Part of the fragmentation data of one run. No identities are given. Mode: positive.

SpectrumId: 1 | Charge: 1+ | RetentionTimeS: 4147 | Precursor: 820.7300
Mass;RA
519.572;7
520.567;19
521.541;18
522.525;4
547.607;24
548.580;84
549.576;100
550.580;4
551.636;4
575.626;7
576.619;19
577.610;25
802.963;3
803.825;38

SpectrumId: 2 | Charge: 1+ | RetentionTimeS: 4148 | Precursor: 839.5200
Mass;RA
446.503;11
447.537;29
465.510;33
495.460;5
630.835;5
754.607;14
762.654;49
780.816;47
781.873;7
783.872;6
792.700;100
820.972;5
821.987;35
822.782;28

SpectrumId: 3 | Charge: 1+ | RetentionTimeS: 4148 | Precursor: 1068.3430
Mass;RA
149.044;53
167.055;28
184.073;50
221.083;100
222.084;21
225.042;96
226.042;20
239.094;71
295.101;17
299.060;47
300.062;16
603.537;23
604.537;46
605.540;38

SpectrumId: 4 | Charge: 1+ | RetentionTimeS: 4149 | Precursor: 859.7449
Mass;RA
120.052;2
184.073;100
185.076;11
219.020;3
220.222;3
296.290;2
333.665;2
346.340;3

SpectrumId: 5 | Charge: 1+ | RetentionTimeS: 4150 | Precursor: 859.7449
Mass;RA
184.037;30
602.593;18
603.670;23
605.741;19
631.638;24
674.624;54
718.735;35
799.731;35
801.919;34
824.736;21
828.018;16
841.124;47
841.964;100
842.861;46

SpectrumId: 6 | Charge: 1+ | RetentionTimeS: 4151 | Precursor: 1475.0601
Mass;RA
575.886;12
603.663;20
853.678;53
854.521;32
871.604;100
872.714;73
881.702;66
882.699;36
899.031;15
899.780;52
900.696;83
901.712;32
1221.143;17
1457.643;13

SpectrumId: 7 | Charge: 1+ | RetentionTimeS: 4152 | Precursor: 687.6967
Mass;RA
95.085;73
97.101;46
109.101;90
111.117;40
113.059;16
121.101;17
123.116;81
125.132;18
137.132;76
151.148;40
165.163;26
179.179;23
183.137;26
687.694;100

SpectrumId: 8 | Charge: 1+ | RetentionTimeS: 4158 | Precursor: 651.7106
Mass;RA
95.085;6
267.267;8
268.270;5
295.298;100
296.302;82
323.330;79
324.333;83
328.357;3
329.361;3
351.359;6
352.363;5
357.388;4
563.632;4
622.604;3

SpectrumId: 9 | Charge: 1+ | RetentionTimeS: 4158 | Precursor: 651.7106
Mass;RA
268.329;6
295.335;91
296.354;80
323.398;96
324.386;100
356.439;16
563.856;8
566.754;5
567.875;5
616.857;7
623.863;4
632.883;7
633.790;57
634.777;21

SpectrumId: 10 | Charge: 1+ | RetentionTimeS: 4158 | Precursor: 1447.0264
Mass;RA
576.572;12
745.879;15
843.638;10
844.839;16
853.798;39
854.540;20
861.066;33
871.693;100
872.646;59
886.180;11
1193.084;21
1387.515;10
1429.394;21
1437.932;16

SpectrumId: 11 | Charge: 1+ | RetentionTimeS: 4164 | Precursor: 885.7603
Mass;RA
453.477;7
537.544;10
538.628;12
551.625;7
566.780;11
603.768;9
631.753;10
745.095;8
783.998;7
825.777;17
850.043;11
867.063;19
868.027;100
868.903;9

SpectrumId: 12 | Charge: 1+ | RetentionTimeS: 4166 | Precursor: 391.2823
Mass;RA
113.081;34
149.037;100
167.058;21
197.245;1
259.155;1
261.181;18
279.167;100
280.062;2
307.320;2
317.322;1
349.373;2
355.374;1
373.336;11
374.317;2

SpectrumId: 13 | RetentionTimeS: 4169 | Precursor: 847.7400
Mass;RA
547.589;16
548.592;36
549.576;45
550.564;33
574.618;25
575.582;55
576.582;49
577.608;9
595.562;26
602.617;10
603.643;10
604.630;12
812.847;17
830.850;100

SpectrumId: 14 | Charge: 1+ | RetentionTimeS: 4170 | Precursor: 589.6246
Mass;RA
123.080;5
151.132;11
165.133;6
179.128;5
309.367;7
379.415;13
393.441;11
435.529;11
491.586;7
505.603;13
519.624;11
533.760;8
571.704;100
572.652;7

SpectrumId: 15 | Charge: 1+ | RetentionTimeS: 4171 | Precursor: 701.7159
Mass;RA
337.389;9
351.358;8
365.402;13
379.419;8
407.465;8
435.472;7
449.436;9
491.534;8
643.747;8
645.764;7
665.779;8
683.113;10
683.882;100
684.809;8

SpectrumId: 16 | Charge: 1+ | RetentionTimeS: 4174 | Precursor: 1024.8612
Mass;RA
279.263;5
366.443;8
436.498;2
464.441;71
543.624;6
561.617;100
562.571;2
589.687;5
606.729;4
686.714;35
714.670;17
784.759;16
1006.460;2
1007.105;12

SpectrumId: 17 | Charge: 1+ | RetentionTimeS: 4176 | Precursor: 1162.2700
Mass;RA
296.329;1
324.361;1
563.630;2
580.638;50
581.641;100
582.644;50

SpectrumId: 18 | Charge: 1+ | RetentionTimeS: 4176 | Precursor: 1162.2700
Mass;RA
580.826;51
581.778;100
582.732;50
583.429;2

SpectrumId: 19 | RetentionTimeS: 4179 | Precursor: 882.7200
Mass;RA
549.587;18
559.594;11
561.680;9
563.621;12
573.657;35
585.709;11
587.660;23
601.629;8
611.643;15
613.543;14
824.840;8
847.780;16
865.022;21
865.862;100

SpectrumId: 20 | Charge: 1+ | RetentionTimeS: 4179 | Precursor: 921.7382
Mass;RA
575.598;19
576.636;37
580.737;28
599.653;29
600.707;38
601.669;25
602.586;53
624.626;25
861.886;20
862.823;34
887.014;19
903.034;23
903.978;25
904.856;100

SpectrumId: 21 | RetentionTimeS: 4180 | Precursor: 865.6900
Mass;RA
197.083;100
198.051;40
237.199;15
667.827;15
668.700;23
669.716;28
715.707;21
783.790;31
806.881;31
809.831;19
833.826;51
834.844;30
847.867;33
850.720;16

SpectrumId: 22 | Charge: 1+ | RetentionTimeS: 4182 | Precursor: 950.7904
Mass;RA
465.361;7
491.487;8
493.455;36
509.517;21
580.748;100
581.742;49
603.703;17
619.617;18
763.750;17
773.659;8
774.827;18
791.889;10
916.938;6
933.078;6

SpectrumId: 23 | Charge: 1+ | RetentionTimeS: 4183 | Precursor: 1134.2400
Mass;RA
186.995;1
225.775;1
296.330;5
297.333;5
312.222;1
535.597;2
552.606;47
553.609;100
554.612;46
563.636;2
580.637;48
581.640;100
582.644;52
1079.559;1

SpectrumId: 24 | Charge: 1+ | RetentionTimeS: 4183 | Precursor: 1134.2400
Mass;RA
552.744;50
553.742;93
554.740;41
555.601;2
580.802;49
581.779;100
582.758;53
583.546;2
1134.257;1

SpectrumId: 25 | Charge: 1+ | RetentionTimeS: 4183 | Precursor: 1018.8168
Mass;RA
439.235;15
439.939;16
701.532;18
786.942;18
877.979;83
886.963;18
901.117;18
958.899;17
960.323;25
961.041;23
1000.418;19
1001.127;100
1001.978;17
1009.886;19

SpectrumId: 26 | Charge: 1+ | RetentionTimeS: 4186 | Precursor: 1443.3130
Mass;RA
496.935;58
577.515;40
735.569;39
819.878;58
843.027;56
869.527;67
925.848;61
958.171;56
1078.590;39
1199.579;43
1213.350;44
1315.146;76
1412.407;47
1426.492;100

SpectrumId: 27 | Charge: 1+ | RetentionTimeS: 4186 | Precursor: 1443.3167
Mass;RA
760.832;80
866.568;84
868.790;61
879.705;70
882.770;88
940.035;72
979.267;60
1131.154;62
1203.080;100
1331.624;68
1386.447;64
1401.349;88
1424.740;88
1425.802;82

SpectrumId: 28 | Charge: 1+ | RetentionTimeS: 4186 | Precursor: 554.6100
Mass;RA
283.319;2
296.331;35
297.334;45
298.337;5
300.326;4
301.329;5
535.600;23
536.604;7
554.614;100

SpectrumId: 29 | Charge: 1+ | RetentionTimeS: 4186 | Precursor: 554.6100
Mass;RA
535.800;100
536.799;13

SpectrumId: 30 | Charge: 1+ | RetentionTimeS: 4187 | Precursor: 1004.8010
Mass;RA
221.125;16
666.677;16
695.009;16
722.907;16
863.943;27
886.057;23
919.840;24
945.242;41
947.181;23
949.021;23
969.648;20
986.138;32
987.089;100
988.022;32

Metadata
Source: Homo sapiens
Instrument: LTQ Orbitrap Velos
Preparation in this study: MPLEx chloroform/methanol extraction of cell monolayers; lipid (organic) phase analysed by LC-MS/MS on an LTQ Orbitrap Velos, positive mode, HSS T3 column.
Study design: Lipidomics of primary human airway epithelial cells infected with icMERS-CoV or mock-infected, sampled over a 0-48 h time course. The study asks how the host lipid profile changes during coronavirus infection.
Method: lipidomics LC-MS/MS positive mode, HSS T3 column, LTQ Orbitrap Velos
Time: 24 h
Treatment: icMERS-CoV infection
Material: primary human airway epithelial cells
Study: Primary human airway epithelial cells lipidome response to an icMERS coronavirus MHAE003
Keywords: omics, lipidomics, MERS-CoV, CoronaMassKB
